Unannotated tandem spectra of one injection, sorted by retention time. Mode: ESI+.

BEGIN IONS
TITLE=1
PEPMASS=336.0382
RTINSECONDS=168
120.0133 999
86.0439 516
132.0293 364
171.0574 358
183.0337 221
199.0396 154
296.0443 143
195.0099 113
125.9849 103
314.0255 102
217.0200 90
98.0026 90
121.0161 84
279.0259 70
167.0270 66
197.0233 54
294.0312 53
245.0009 47
END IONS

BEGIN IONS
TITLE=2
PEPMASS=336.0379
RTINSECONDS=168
120.0127 999
86.0440 562
171.0575 349
132.0287 338
183.0339 236
199.0389 154
296.0432 143
195.0089 138
98.0020 117
121.0163 116
125.9844 101
294.0290 78
169.0435 67
167.0292 64
314.0203 62
217.0179 62
279.0245 57
182.0198 54
END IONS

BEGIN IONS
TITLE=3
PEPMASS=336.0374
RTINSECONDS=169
120.0126 999
86.0440 522
132.0279 475
183.0347 307
171.0579 280
199.0383 251
296.0451 179
98.0012 144
125.9856 122
279.0259 116
195.0083 101
245.0015 96
167.0294 89
294.0296 81
102.9941 81
197.0243 70
314.0210 67
169.0418 58
END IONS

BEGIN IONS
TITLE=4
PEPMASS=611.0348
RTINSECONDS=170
244.9850 999
169.0425 233
197.0241 216
296.0424 148
120.0121 118
86.0438 116
583.0252 105
245.9875 99
217.0189 98
195.0088 97
395.0618 86
229.0348 71
342.0037 67
83.9923 62
584.0284 57
455.0335 57
101.0116 53
229.9938 52
END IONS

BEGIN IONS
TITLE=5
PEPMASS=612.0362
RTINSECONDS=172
344.0014 999
199.0366 860
244.9857 506
583.0195 453
286.9990 385
171.0561 359
173.9713 268
226.9814 265
298.0548 216
120.0114 201
217.0169 199
342.0017 185
195.0081 167
345.0014 165
199.0008 163
86.0432 144
584.0243 139
229.0323 132
END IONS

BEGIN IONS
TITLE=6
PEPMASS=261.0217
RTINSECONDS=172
261.0216 999
120.0128 883
188.0425 356
86.0438 251
233.0396 237
121.0157 170
216.0230 163
102.9926 80
234.0435 76
170.0130 75
219.9953 64
87.0473 62
132.0051 60
129.9884 49
189.0399 44
117.9885 44
217.0328 44
105.0102 41
END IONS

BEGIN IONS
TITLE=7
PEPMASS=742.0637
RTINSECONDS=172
742.0640 999
183.0501 390
154.9952 343
473.0288 339
229.0326 318
441.0775 289
217.0182 257
326.0373 218
211.0313 209
120.0120 185
127.0147 162
244.9968 161
86.0420 151
740.0430 133
625.0471 129
512.0208 109
283.9906 109
360.0001 99
END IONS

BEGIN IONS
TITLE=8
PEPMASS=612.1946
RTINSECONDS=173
199.0869 999
174.0164 794
344.0916 793
171.1004 541
217.0734 458
245.0552 422
227.0391 417
583.1688 381
120.0426 298
287.0723 293
259.0839 254
298.1310 253
199.0508 242
215.0801 230
86.0649 224
342.0887 210
229.0912 210
197.0720 194
END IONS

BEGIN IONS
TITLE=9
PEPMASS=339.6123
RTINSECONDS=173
212.0587 999
116.0334 602
185.0548 247
325.1142 192
86.0651 182
195.0366 176
213.0617 162
280.1042 78
223.0242 67
183.0409 66
120.0431 60
240.0461 51
168.0319 47
197.0470 42
184.0387 39
141.0291 39
196.0459 39
156.0364 38
END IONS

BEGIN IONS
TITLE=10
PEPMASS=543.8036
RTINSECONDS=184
116.0640 999
229.1538 367
233.1380 296
120.0489 185
86.0880 183
261.1300 88
120.0733 78
473.2791 66
358.1849 65
117.0649 62
245.1004 53
228.1004 48
326.2063 47
183.1479 42
217.1271 41
121.0484 39
207.1069 37
148.0438 35
END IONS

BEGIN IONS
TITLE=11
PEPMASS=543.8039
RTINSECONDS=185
116.0631 999
229.1531 668
233.1382 368
120.0491 297
86.0884 255
223.1415 211
251.1355 207
279.1292 147
261.1324 123
230.1535 118
245.1266 117
211.1452 101
471.2623 100
152.0675 97
227.1128 97
183.1465 88
217.1067 84
533.2559 80
END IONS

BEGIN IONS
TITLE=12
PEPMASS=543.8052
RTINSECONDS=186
251.1378 999
279.1322 881
229.1520 843
116.0646 819
180.0969 806
223.1405 692
154.1181 328
86.0868 268
152.0658 241
233.1320 236
195.1433 228
280.1351 205
169.1287 172
215.1399 158
252.1359 158
120.0723 156
224.1458 156
541.2719 155
END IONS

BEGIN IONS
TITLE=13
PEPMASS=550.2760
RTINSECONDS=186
230.1098 999
365.2175 400
229.1523 353
359.1623 310
86.0883 220
116.0636 205
337.2198 203
136.0696 159
514.9445 155
183.1437 147
366.2190 137
120.0739 133
215.1348 124
231.1087 124
326.2015 122
133.0512 112
455.2630 108
244.1248 107
END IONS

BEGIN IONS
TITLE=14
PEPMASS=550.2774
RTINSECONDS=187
230.1123 999
229.1521 867
365.2203 577
155.0757 561
359.1588 480
86.0867 441
116.0650 438
337.2218 426
226.1052 403
127.0804 349
211.1448 318
183.1462 275
120.0722 271
156.0790 256
217.1287 240
263.1385 240
205.0706 221
132.0956 209
END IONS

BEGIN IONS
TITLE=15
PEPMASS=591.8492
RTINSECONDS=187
229.1548 999
86.0862 833
120.0729 703
326.2048 658
116.0629 552
342.1782 402
358.1752 336
337.2249 306
199.1374 296
230.1112 296
245.1222 281
215.1357 276
219.1147 276
366.1595 256
249.1022 246
102.0614 241
84.0721 236
583.3232 231
END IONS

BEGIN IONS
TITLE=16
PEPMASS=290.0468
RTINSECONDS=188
290.0470 999
216.0086 622
244.0403 574
210.0513 128
217.0135 116
211.0575 115
160.0379 88
188.9969 85
245.0484 71
199.0201 68
227.0136 67
171.0245 57
226.0293 51
133.0082 47
246.0449 46
216.0401 42
191.0062 37
218.0212 33
END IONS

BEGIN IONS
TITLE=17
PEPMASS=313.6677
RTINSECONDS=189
273.1317 999
178.0571 778
116.0636 704
206.0520 695
301.1288 519
160.0452 193
120.0745 168
86.0882 134
188.0415 110
302.1276 100
274.1394 90
205.0652 83
132.0500 74
255.1205 55
207.0553 48
117.0690 45
179.0643 45
121.0585 43
END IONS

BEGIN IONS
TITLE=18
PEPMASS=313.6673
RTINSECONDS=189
273.1328 999
116.0639 897
178.0578 718
301.1288 606
206.0529 415
274.1348 225
86.0903 145
160.0459 132
183.1462 125
231.0850 113
302.1289 82
188.0402 72
120.0737 65
205.0670 64
186.0941 63
207.0538 49
277.2140 47
217.0634 44
END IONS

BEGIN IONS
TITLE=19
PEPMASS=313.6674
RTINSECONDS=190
273.1319 999
178.0576 673
116.0648 608
301.1289 508
206.0522 390
86.0879 217
160.0445 119
274.1377 113
188.0453 93
200.1600 72
120.0760 69
277.2150 66
205.0686 63
302.1317 63
278.2178 54
154.1554 53
147.1121 50
179.0551 45
END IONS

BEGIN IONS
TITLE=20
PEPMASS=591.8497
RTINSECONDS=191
473.2740 999
229.1506 549
211.1406 424
120.0738 365
102.0478 269
376.2299 254
155.0791 242
86.0874 202
356.1847 202
279.1705 193
326.2064 187
183.1444 184
356.2144 178
216.1411 172
130.0569 166
98.0485 161
244.1235 158
191.1244 155
END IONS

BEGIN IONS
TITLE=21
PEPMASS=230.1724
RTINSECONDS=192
132.0962 999
86.0880 560
99.0734 218
184.1654 88
87.0880 68
133.0947 63
230.1710 43
155.1387 39
119.0813 24
181.0933 23
125.0629 23
END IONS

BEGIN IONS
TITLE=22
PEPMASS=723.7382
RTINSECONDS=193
344.1805 999
638.3449 465
583.3247 459
245.1193 449
345.1833 445
227.0998 426
86.0887 387
120.0725 377
167.1125 341
229.1509 285
467.2781 282
409.2464 272
183.0920 262
195.1145 262
183.1103 259
217.1330 256
455.2544 252
721.3853 249
END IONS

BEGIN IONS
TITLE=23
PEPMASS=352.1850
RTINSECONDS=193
235.1045 999
179.1118 794
194.1144 448
86.0865 429
120.0733 414
116.0643 317
330.1188 283
352.1881 283
124.0666 239
350.2175 224
325.0777 180
130.0589 175
225.1173 175
180.1218 166
214.0898 156
328.1154 156
193.1334 141
333.1971 141
END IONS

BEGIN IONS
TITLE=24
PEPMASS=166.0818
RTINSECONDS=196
120.0749 999
138.1217 673
111.1095 466
96.0731 293
84.9510 214
121.0802 199
95.0801 163
112.1114 161
139.1205 138
82.0558 125
125.9773 97
114.0846 92
102.9598 89
106.0555 76
107.0438 74
164.0581 71
132.0659 59
83.0577 56
END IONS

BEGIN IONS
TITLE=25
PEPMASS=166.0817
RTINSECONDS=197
120.0738 999
96.0744 230
84.9514 225
105.0641 193
82.0513 151
138.1231 116
94.0641 103
138.9997 95
121.0810 87
109.0940 85
134.0490 79
134.0788 79
79.0484 69
103.0493 69
139.1112 66
112.1104 61
143.9905 61
96.0356 48
END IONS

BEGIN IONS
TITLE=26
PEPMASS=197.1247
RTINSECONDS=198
197.1251 999
169.1290 184
98.0537 150
181.1198 123
168.9091 106
185.0422 95
81.0652 85
163.0677 78
141.1331 75
154.0700 75
195.0260 75
180.1064 68
130.0695 65
170.9885 61
155.0238 58
153.0577 55
152.0895 44
END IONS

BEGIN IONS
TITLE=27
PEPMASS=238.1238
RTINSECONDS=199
238.1237 999
220.1152 112
225.1098 55
206.0902 35
166.0410 33
157.0846 32
207.0999 32
111.0464 30
97.0972 28
149.1121 27
126.9632 25
210.1411 25
139.0101 23
174.0279 23
163.0327 23
212.1059 23
216.9792 23
158.0570 22
END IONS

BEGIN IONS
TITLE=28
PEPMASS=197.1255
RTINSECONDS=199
197.1254 999
124.1058 144
181.1449 84
126.0732 76
179.1398 71
154.0413 65
169.1262 54
190.9892 54
98.0524 46
132.0393 46
151.9738 43
154.0681 41
END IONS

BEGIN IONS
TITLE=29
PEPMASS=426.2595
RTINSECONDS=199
215.1367 999
216.1415 143
309.1795 95
424.2274 89
405.1901 67
408.3044 62
184.1241 58
310.1861 53
212.1183 50
247.1159 50
181.1161 45
310.1587 44
185.1275 43
204.0444 43
247.1413 41
380.6735 41
195.0830 40
129.0628 37
END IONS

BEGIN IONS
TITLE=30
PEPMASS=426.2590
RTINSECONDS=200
215.1354 999
137.1028 117
86.0850 112
216.1443 110
242.0715 98
110.0630 93
408.3147 91
264.0548 88
333.0002 88
424.2213 88
282.1403 86
223.1082 83
181.1059 76
263.2219 76
249.1266 74
297.1591 72
310.1380 72
376.1617 72
END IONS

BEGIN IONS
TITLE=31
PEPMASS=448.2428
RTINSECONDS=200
448.2469 999
116.0651 306
86.0875 263
132.0946 256
169.0690 192
229.1479 181
338.2351 167
349.1754 160
143.0214 146
229.0966 142
216.1164 139
362.1147 139
194.9737 135
377.6622 124
230.1231 121
194.0964 117
130.0588 114
157.0693 114
END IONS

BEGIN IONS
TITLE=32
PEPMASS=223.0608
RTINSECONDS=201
223.0613 999
207.0313 588
209.0039 424
196.9695 348
190.9950 285
137.1004 209
135.0852 202
105.0240 183
121.0943 177
189.0675 171
151.0180 164
137.0013 145
178.9848 139
194.9957 139
208.0220 139
159.9648 133
163.1432 133
205.1569 133
END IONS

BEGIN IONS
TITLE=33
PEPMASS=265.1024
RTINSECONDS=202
223.1770 999
175.0685 761
247.1697 761
223.0628 737
247.1222 737
249.1880 737
225.0374 714
219.0907 690
83.0460 666
225.1097 666
228.0393 666
177.0274 594
221.1616 594
230.1324 594
262.9760 547
103.0321 476
115.9366 452
207.0294 428
END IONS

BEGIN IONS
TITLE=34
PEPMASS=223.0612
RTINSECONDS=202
209.0083 999
207.0228 672
211.0049 672
223.0615 618
165.1224 527
206.9902 490
217.9984 454
145.0589 436
198.9516 436
205.0283 436
91.0502 418
170.9925 400
212.9280 400
178.9612 381
171.0098 363
160.9809 309
215.9807 236
END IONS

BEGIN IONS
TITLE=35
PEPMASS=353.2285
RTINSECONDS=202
353.2270 999
351.2263 441
193.0948 321
194.1121 176
245.1470 152
304.0105 127
86.0889 113
154.0624 113
282.1332 113
132.0719 102
126.0207 99
122.0907 95
152.0981 95
167.1101 92
265.0656 92
272.1689 92
308.1017 92
307.0709 88
END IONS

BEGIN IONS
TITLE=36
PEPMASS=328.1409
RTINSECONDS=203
298.1299 999
328.1425 749
238.1087 490
86.0886 233
208.0948 233
202.0975 189
175.1035 184
245.1213 182
236.1108 167
112.0675 158
169.0766 158
268.1119 136
194.0739 133
229.1041 131
296.1383 116
239.1093 107
211.1329 104
259.1562 97
END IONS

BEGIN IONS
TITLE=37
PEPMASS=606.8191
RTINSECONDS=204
230.1112 999
344.1812 459
136.0694 423
154.1170 289
155.0752 242
337.2184 237
365.2144 230
213.0920 228
217.1283 201
345.1859 185
594.3226 181
366.2164 176
218.1374 174
245.1258 172
399.2003 167
199.1058 165
346.1714 163
583.3254 158
END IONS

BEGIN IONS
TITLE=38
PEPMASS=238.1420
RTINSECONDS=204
238.1404 999
178.1183 698
148.0697 175
105.0632 123
119.0827 107
124.0325 105
108.0715 84
179.1131 84
213.0092 78
86.0883 73
139.1322 73
137.0928 65
149.0750 60
236.1099 58
151.1212 52
94.0540 50
136.0979 50
126.0549 44
END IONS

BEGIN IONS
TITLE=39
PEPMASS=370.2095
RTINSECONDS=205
273.1318 999
229.1530 760
301.1269 748
206.0526 488
178.0598 436
183.1454 303
207.0556 154
160.0449 131
189.0437 87
86.0867 83
274.1022 83
274.1328 81
179.0672 79
188.0554 67
302.1365 67
86.0543 56
285.1148 56
212.0493 54
END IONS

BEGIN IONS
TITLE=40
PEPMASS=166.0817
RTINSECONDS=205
120.0738 999
84.9523 387
166.0816 294
143.9908 163
139.1194 89
121.0792 84
142.1401 76
134.0277 72
145.0538 67
126.0392 54
120.0406 42
END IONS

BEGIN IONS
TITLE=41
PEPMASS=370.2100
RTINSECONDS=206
273.1321 999
229.1514 855
178.0567 581
301.1254 581
206.0564 191
183.1466 147
184.1499 126
86.0866 121
302.1349 119
230.1454 106
287.0921 103
274.1403 101
225.1460 98
161.0560 93
290.1219 93
181.0731 90
132.0968 83
239.0698 80
END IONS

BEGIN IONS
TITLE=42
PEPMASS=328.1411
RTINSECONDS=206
298.1293 999
238.1098 476
328.1410 359
287.1305 306
239.1135 290
289.1268 284
310.1270 265
201.0903 191
209.1036 184
245.1097 174
268.1214 170
208.0999 160
193.0714 142
264.1308 124
203.1061 120
311.1335 109
232.1059 97
288.1351 87
END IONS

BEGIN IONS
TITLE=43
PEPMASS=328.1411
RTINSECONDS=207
298.1299 999
238.1069 433
328.1371 395
245.1185 296
208.0942 262
200.0822 258
215.1089 228
259.1049 224
230.1200 194
209.1046 167
247.1105 156
136.0806 148
260.1186 140
268.1173 140
126.0526 133
192.0647 133
193.0782 125
196.0421 125
END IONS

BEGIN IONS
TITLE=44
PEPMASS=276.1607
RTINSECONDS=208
274.2726 999
150.0523 784
151.0576 263
127.1043 234
104.0461 210
228.1520 190
229.1398 122
274.2395 88
223.0459 85
152.1456 83
194.0600 76
193.0401 71
187.1497 66
105.0507 63
273.0081 63
214.1212 61
252.0396 61
86.0852 58
END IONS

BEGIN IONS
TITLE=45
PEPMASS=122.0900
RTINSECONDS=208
105.0621 999
122.0901 177
106.0689 109
103.0521 54
97.9876 33
81.0234 31
79.0456 30
104.0456 29
105.0279 23
END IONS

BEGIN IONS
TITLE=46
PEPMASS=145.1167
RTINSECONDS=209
145.1176 999
89.0512 483
103.0681 350
84.9527 176
109.0931 111
75.0345 94
118.0607 67
104.0021 65
87.0415 63
98.0514 63
104.0475 63
130.0139 61
107.0788 57
85.0563 52
83.0406 50
102.9625 50
122.0121 50
90.0537 48
END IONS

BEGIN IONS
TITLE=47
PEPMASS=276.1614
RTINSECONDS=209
274.2736 999
201.0753 194
150.0569 182
88.0650 162
256.2629 146
75.0551 125
165.1172 125
135.1129 117
129.0722 113
235.0940 113
228.1576 97
221.1882 93
190.0863 89
230.1479 89
239.1090 89
145.0709 85
150.9670 85
133.0295 69
END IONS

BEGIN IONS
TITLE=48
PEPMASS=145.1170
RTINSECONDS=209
145.1165 999
89.0516 850
103.0667 317
109.0931 179
101.0507 152
83.0757 90
83.0401 89
125.0901 69
75.0336 61
97.0530 56
124.0072 48
93.0475 42
87.0331 38
97.0799 38
131.0531 37
107.0569 35
122.0097 34
98.0540 28
END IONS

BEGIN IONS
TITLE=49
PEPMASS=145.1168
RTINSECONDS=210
145.1184 999
89.0497 536
101.0536 133
84.9497 125
103.0666 115
125.0901 115
83.0772 88
88.0163 80
83.0357 75
86.0517 59
98.0999 59
75.0368 56
98.0448 56
85.0521 48
109.0927 48
121.9593 48
122.0101 48
END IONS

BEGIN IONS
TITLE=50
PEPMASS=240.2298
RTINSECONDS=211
240.2292 999
168.0715 170
177.1628 127
218.1052 110
211.0509 103
160.8839 100
217.0704 93
181.1506 90
213.1035 90
237.0973 90
80.0544 87
137.1269 87
183.1672 87
184.9463 87
95.0793 83
98.1027 83
167.1403 83
107.0396 80
END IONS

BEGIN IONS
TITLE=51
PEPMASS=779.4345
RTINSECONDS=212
180.0968 999
279.1701 585
251.1738 509
280.1710 280
405.2261 265
404.2172 259
473.2794 238
307.1647 233
779.4325 206
223.1720 178
229.1509 119
441.2477 117
455.2610 112
141.0193 87
245.1131 87
441.3791 87
182.1100 81
116.0558 74
END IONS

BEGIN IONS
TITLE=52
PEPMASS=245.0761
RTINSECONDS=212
245.0770 999
120.0737 65
217.1289 50
118.9444 49
161.0717 49
80.9459 47
172.1062 47
185.1345 47
234.1286 45
225.0329 44
199.1832 42
201.0891 42
215.1185 36
98.0896 34
163.0703 34
203.0976 32
223.0740 32
154.0664 31
END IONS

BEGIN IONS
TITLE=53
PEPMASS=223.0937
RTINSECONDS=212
149.0181 999
177.0505 400
150.0207 120
178.0471 62
138.0630 29
188.9543 29
121.0180 29
159.9595 28
129.0625 27
166.9386 27
179.0777 26
202.0762 24
202.1200 23
151.0203 22
216.9624 21
END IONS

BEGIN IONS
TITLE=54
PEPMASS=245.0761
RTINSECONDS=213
245.0765 999
154.0673 185
120.0727 153
222.1161 105
233.1022 99
139.0812 83
217.0266 83
114.0424 80
143.9916 80
225.1196 76
195.1069 67
211.0247 57
99.9766 54
121.0719 54
217.1245 54
228.1295 54
243.0515 54
181.0897 51
END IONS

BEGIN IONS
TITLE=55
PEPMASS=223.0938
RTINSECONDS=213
149.0174 999
177.0538 600
167.0287 267
121.0163 124
189.9670 84
204.0906 70
207.0302 70
178.0520 66
95.9424 62
164.9689 44
END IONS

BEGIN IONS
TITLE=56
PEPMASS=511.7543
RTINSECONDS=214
500.2484 999
500.7503 510
279.0388 195
491.7468 126
280.0621 125
481.0837 118
501.2499 113
85.0228 99
335.0301 96
511.7554 81
175.1459 75
237.0224 67
501.7495 63
463.2885 53
261.0214 52
265.1105 50
135.1114 49
159.1060 47
END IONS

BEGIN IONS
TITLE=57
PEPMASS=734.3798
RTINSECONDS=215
360.1908 999
472.2487 566
217.1337 516
136.0694 436
245.1277 295
361.1973 257
619.3151 226
120.0730 224
246.1269 124
407.2047 116
376.1961 99
284.1526 97
523.2413 97
355.6611 94
375.1861 94
473.2373 94
705.8799 94
263.1365 91
END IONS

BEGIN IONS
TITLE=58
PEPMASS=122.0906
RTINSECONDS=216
105.0619 999
122.0912 247
106.0653 126
79.0414 33
END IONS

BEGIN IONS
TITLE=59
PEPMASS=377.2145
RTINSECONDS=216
377.2184 999
166.0818 626
120.0724 400
184.1294 296
154.1177 223
132.1007 176
84.9498 153
315.1457 133
229.1626 127
136.0702 123
355.6956 120
246.0807 117
323.1842 117
176.1278 113
314.1244 107
221.0302 103
331.1137 103
193.0723 100
END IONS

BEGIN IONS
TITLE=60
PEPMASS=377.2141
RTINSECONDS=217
377.2172 999
120.0757 261
315.1390 152
287.1476 133
238.1069 79
375.2027 79
158.9182 76
263.0844 76
365.1537 76
371.6555 76
107.0417 73
232.0948 73
86.0885 71
240.9988 71
246.1461 71
105.0472 65
324.1118 65
154.1287 62
END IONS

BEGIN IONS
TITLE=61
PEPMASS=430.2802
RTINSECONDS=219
138.0487 999
186.0720 356
168.0577 323
144.0594 275
126.0459 231
204.0880 114
98.0524 100
205.9911 83
415.1728 81
98.0189 77
121.0586 75
211.1415 73
144.9239 65
187.0814 62
139.0847 60
181.9768 58
187.0419 58
410.2162 58
END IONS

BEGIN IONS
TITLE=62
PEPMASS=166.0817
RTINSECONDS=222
120.0743 999
166.0814 206
84.9515 143
121.0788 88
103.0421 49
139.1175 29
125.9799 26
161.9977 26
163.0562 26
150.0555 22
END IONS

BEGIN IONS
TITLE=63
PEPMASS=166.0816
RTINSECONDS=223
120.0737 999
166.0818 377
84.9510 220
131.0464 143
149.0447 111
143.9905 81
163.0560 79
107.0395 68
91.0490 62
110.0056 62
154.0562 60
121.0688 53
139.1163 49
120.9684 43
97.9853 38
102.9651 38
80.0389 32
122.0195 32
END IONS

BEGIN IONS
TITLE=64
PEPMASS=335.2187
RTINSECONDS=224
335.2159 999
221.0036 69
333.2328 67
156.9939 60
178.0610 60
319.1319 56
207.0950 54
224.9950 52
98.9642 49
120.0765 49
86.0831 47
169.0253 47
129.0953 45
190.0717 45
226.0705 43
164.9780 39
244.1665 39
149.0485 37
END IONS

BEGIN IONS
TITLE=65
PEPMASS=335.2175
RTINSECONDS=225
335.2183 999
332.1804 162
289.1171 148
197.1276 130
263.1362 109
217.0176 102
299.1537 102
315.0695 102
84.9522 98
291.0190 95
84.0679 91
221.0115 91
235.1241 91
325.1648 91
91.0471 88
83.0743 84
182.0810 84
273.1739 84
END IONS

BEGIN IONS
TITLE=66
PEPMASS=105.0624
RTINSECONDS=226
105.0623 999
103.0469 144
79.0449 126
95.0436 81
77.0272 43
END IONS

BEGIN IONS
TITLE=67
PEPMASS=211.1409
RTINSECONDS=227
211.1427 999
86.0817 132
99.0597 111
167.0595 85
153.0630 83
193.1213 83
114.0762 77
169.1422 67
183.1398 62
94.0197 59
150.9919 59
110.0444 57
138.1184 54
155.1467 54
176.1108 54
74.9643 52
168.9698 49
81.0249 44
END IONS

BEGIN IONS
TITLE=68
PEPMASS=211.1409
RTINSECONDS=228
211.1412 999
98.0529 249
154.0668 102
86.0898 92
114.0819 58
150.0898 57
125.9780 51
137.0925 51
110.0503 47
94.0588 38
113.1012 38
98.9682 34
164.9263 32
126.0735 25
138.1208 25
204.0541 25
END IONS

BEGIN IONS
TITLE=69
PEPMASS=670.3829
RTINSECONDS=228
473.2771 999
295.1619 355
392.2230 282
474.2812 253
245.1237 142
296.1650 102
133.0606 86
607.1275 84
120.0756 82
670.3887 82
217.1293 79
537.9326 75
342.1800 73
448.7083 73
512.2979 73
511.3081 71
360.1936 69
368.1521 63
END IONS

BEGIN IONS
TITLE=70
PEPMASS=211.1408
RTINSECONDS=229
211.1416 999
183.1435 236
98.0527 109
86.0889 70
154.0718 67
120.0852 47
84.9660 44
145.0438 41
123.1171 39
147.1181 38
151.1356 36
184.1385 35
114.0855 33
83.0749 32
193.0390 32
189.0402 27
END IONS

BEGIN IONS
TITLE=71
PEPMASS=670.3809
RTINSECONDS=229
473.2733 999
295.1615 861
392.2213 655
474.2877 211
511.2950 157
376.2201 133
539.3223 128
296.1635 119
539.2897 112
299.0981 104
246.1419 102
652.3833 97
245.1227 95
349.9024 95
333.7297 90
521.0793 85
570.8535 85
139.0600 83
END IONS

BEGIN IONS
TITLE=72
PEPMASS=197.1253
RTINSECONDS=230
197.1248 999
154.0651 155
141.1257 135
98.0539 102
192.9963 97
134.9460 75
180.9793 69
139.0048 66
135.0523 63
169.1263 63
115.9531 61
104.0247 58
174.9679 55
153.0620 50
151.1132 47
193.0609 41
END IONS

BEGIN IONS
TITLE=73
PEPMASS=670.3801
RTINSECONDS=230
473.2729 999
295.1653 697
474.2834 363
376.2258 205
670.3813 182
392.2136 161
511.3051 155
279.1664 149
217.1285 120
475.2775 120
548.1067 111
84.0349 108
296.1666 108
260.0029 100
179.0748 97
279.8443 94
478.3529 94
419.6722 91
END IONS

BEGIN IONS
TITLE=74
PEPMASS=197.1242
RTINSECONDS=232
197.1258 999
98.0513 110
133.9635 96
169.1278 95
98.9812 61
83.0732 60
187.8373 55
191.0652 49
155.0213 47
175.0677 47
178.9980 44
121.0928 43
179.1007 41
74.9220 39
99.0552 39
195.0904 39
102.9584 35
141.1363 35
END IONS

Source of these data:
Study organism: Homo sapiens
Instrument: maXis
Study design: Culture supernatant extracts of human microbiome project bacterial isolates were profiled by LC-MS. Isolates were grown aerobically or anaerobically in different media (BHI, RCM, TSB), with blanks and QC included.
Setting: aerobic
Method: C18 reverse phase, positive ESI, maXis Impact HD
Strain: Escherichia coli MS 115-1
Medium: tryptic soy broth
Extract: SPE, 100% methanol elution
Material: culture supernatant
Study: HMP cultures full set
